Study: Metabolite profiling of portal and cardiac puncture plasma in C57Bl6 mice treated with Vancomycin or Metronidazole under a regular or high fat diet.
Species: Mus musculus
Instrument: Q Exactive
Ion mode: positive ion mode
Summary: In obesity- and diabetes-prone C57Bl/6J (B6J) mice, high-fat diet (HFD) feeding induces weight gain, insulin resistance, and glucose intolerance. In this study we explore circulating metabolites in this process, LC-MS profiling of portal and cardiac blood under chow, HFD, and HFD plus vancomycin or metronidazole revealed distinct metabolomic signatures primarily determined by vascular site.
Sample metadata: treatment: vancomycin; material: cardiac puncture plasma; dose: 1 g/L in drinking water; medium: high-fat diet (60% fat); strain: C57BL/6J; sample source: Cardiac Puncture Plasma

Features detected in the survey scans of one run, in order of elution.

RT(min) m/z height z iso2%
6.22 544.239 1.6e6 - -
6.23 78.045 1.6e6 - -
6.23 123.060 1.3e6 - -
6.23 77.037 1.3e6 - -
6.23 282.061 1.3e6 - -
6.24 91.053 7.8e5 - -
6.24 107.048 5.8e5 - -
6.25 144.080 1.6e6 - -
6.25 131.060 6.2e5 - -
6.25 160.085 5.8e5 - -
6.25 408.323 8.7e5 - -
6.26 160.026 1.8e6 - -
6.26 705.102 1.8e6 - -
6.26 77.037 1.3e6 - -
6.27 706.097 1.6e6 - -
6.27 773.069 1.5e6 - -
6.28 581.085 1.0e6 - -
6.28 127.018 1.1e6 - -
6.29 398.030 1.6e6 - -
6.29 376.048 3.1e6 - -
6.29 127.021 2.4e6 - -
6.29 503.058 1.2e6 - -
6.29 144.981 1.0e6 - -
6.29 309.178 8.3e5 - -
6.29 252.033 5.9e5 - -
6.29 640.122 3.7e5 - -
6.30 143.048 8.8e5 - -
6.30 163.132 7.0e5 - -
6.30 354.135 5.7e5 - -
6.30 378.044 4.1e5 - -
6.30 167.047 2.7e6 - -
6.30 108.011 2.7e6 - -
6.30 198.184 5.2e5 - -
6.30 343.121 1.8e5 - -
6.31 333.124 6.8e5 1 -
6.31 83.060 6.3e5 - -
6.31 146.979 5.8e5 - -
6.31 149.999 4.1e5 - -
6.31 232.168 3.6e5 - -
6.31 278.209 3.3e5 - -
